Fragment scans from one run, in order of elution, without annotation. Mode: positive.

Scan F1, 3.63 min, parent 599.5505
91.903 (35), 117.136 (34), 121.012 (33), 139.174 (35), 140.143 (272), 206.088 (42), 298.162 (37), 310.177 (36), 329.008 (36), 348.288 (39), 460.414 (155), 486.433 (89), 487.422 (38), 599.549 (999)

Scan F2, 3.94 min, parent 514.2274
77.107 (26), 88.010 (29), 111.044 (32), 117.928 (30), 149.024 (65), 155.070 (379), 193.050 (256), 207.064 (30), 237.076 (185), 255.086 (49), 281.102 (87), 409.152 (188), 429.173 (32), 453.111 (66), 453.176 (999), 486.187 (37), 502.423 (34)

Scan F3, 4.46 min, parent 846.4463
107.086 (38), 116.115 (32), 119.086 (999), 135.080 (276), 281.139 (78), 415.212 (184), 542.287 (41), 699.215 (38)

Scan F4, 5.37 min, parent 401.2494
213.886 (25), 319.171 (55), 353.282 (388), 383.239 (295), 401.249 (999)

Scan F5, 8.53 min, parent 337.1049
81.070 (40), 91.054 (39), 93.070 (35), 95.085 (88), 105.070 (31), 107.086 (61), 109.102 (41), 119.086 (68), 121.101 (101), 123.117 (58), 131.085 (43), 133.101 (59), 135.117 (33), 145.100 (50), 161.096 (46), 171.117 (45), 217.029 (33), 307.333 (32), 337.105 (999)

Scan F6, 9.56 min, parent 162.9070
80.948 (999), 105.033 (688), 122.071 (346), 130.065 (314), 132.081 (407)

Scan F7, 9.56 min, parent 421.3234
80.948 (127), 81.070 (31), 85.101 (999), 86.105 (450), 87.108 (42), 90.977 (172), 91.905 (44), 99.040 (33), 108.109 (24), 146.982 (59), 149.024 (510), 150.027 (416), 151.029 (180), 158.964 (80), 216.923 (111), 226.952 (39), 421.328 (838)

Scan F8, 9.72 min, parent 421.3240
80.948 (146), 85.101 (677), 86.105 (337), 87.108 (27), 90.977 (133), 127.148 (28), 146.981 (39), 149.024 (515), 150.027 (380), 151.029 (167), 158.964 (77), 204.793 (25), 216.923 (86), 226.952 (37), 321.144 (64), 421.328 (999)

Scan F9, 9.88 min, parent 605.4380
80.735 (24), 144.335 (34), 250.365 (29), 557.469 (127), 587.426 (215), 605.437 (999)

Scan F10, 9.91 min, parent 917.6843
219.063 (31), 455.313 (315), 467.348 (115), 485.360 (999)

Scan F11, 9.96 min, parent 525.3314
83.086 (29), 97.101 (29), 111.117 (21), 183.174 (24), 201.184 (20), 305.172 (54), 323.183 (999), 467.368 (30), 489.355 (488), 525.332 (672)

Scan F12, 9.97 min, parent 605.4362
196.808 (20), 222.053 (24), 557.472 (217), 587.427 (262), 605.437 (999)

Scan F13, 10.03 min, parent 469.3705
126.873 (18), 203.068 (279), 272.722 (19), 336.674 (22), 395.336 (32), 437.342 (162), 469.368 (999)

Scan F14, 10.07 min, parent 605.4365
99.031 (24), 208.261 (26), 353.124 (25), 473.514 (31), 557.469 (183), 587.427 (206), 605.437 (999)

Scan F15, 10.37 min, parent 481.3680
91.906 (46), 226.216 (104), 263.200 (155), 282.280 (89), 313.180 (69), 343.276 (27), 440.328 (31), 481.367 (999)

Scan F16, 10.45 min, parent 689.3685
313.181 (911), 553.390 (999), 625.330 (50)

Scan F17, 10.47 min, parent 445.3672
81.070 (435), 83.086 (534), 85.101 (233), 93.070 (226), 95.086 (456), 97.101 (375), 107.086 (237), 109.101 (188), 111.117 (251), 121.101 (227), 135.117 (212), 137.060 (268), 139.076 (999), 149.133 (196), 151.076 (198), 163.149 (203), 165.092 (283), 168.079 (335), 179.070 (194), 307.299 (234), 417.375 (219), 445.362 (906)

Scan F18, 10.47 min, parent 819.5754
273.992 (32), 300.211 (37), 428.450 (34), 446.005 (34), 696.995 (34), 771.600 (113), 801.560 (161), 819.571 (999)

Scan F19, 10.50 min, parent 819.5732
91.904 (46), 99.851 (25), 184.868 (28), 296.851 (29), 296.886 (28), 399.472 (33), 480.386 (36), 771.607 (113), 801.566 (138), 819.571 (999)

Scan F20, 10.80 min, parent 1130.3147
91.057 (883), 149.045 (231), 167.056 (672), 221.085 (208), 225.043 (512), 239.095 (942), 240.096 (226), 241.092 (150), 285.009 (279), 299.062 (999), 300.062 (319), 301.061 (244), 355.070 (685), 356.071 (303), 357.068 (256), 359.029 (607), 360.028 (188), 361.027 (184), 373.080 (143), 429.089 (225), 430.089 (153), 431.089 (230)

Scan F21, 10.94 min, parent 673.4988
80.899 (22), 448.155 (34), 493.408 (33), 625.535 (108), 655.489 (174), 673.500 (999)

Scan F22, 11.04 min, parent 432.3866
136.088 (21), 137.091 (18), 164.083 (177), 164.114 (9), 165.091 (435), 166.095 (430), 167.097 (180), 168.100 (9), 179.097 (9), 192.110 (10), 205.123 (25), 206.126 (63), 207.128 (31), 432.387 (999)

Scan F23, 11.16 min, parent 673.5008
186.900 (39), 393.277 (77), 506.174 (40), 625.535 (125), 655.487 (132), 673.500 (999)

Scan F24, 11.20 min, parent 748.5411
81.070 (32), 85.101 (83), 91.905 (51), 148.153 (26), 249.934 (29), 325.128 (30), 327.078 (529), 453.219 (229), 464.426 (34), 521.922 (32), 579.361 (341), 705.502 (999)

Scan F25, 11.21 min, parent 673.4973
287.215 (47), 312.357 (41), 334.329 (44), 585.573 (48), 625.531 (147), 655.490 (120), 673.500 (999)

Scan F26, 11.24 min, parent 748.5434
80.091 (20), 85.101 (97), 258.297 (24), 286.212 (27), 327.078 (456), 450.866 (27), 453.219 (306), 579.361 (327), 684.269 (27), 705.502 (999)

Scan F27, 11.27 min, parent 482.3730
81.070 (8), 89.060 (6), 91.905 (9), 95.085 (10), 109.101 (12), 123.117 (18), 185.057 (108), 203.068 (12), 216.076 (297), 227.201 (12), 251.200 (9), 278.310 (7), 349.193 (9), 451.356 (33), 461.312 (8), 482.373 (999)

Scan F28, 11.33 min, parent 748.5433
81.070 (28), 85.101 (87), 92.859 (24), 126.838 (28), 161.006 (28), 327.079 (499), 453.220 (293), 511.410 (32), 534.123 (31), 579.361 (333), 696.479 (32), 705.501 (999)

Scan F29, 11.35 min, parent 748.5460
85.101 (137), 119.086 (49), 208.841 (42), 247.058 (47), 299.842 (45), 327.078 (562), 359.147 (40), 360.027 (40), 453.219 (403), 499.236 (50), 579.362 (427), 599.511 (64), 705.502 (999)

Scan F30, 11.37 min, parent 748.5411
85.101 (82), 94.939 (37), 111.142 (34), 147.119 (34), 286.145 (40), 327.078 (444), 453.218 (283), 458.054 (37), 579.361 (334), 705.501 (999)

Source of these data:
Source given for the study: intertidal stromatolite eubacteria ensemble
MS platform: Q Exactive
Preparation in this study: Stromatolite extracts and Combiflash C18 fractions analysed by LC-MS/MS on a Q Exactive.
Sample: setting: intertidal pool
Study: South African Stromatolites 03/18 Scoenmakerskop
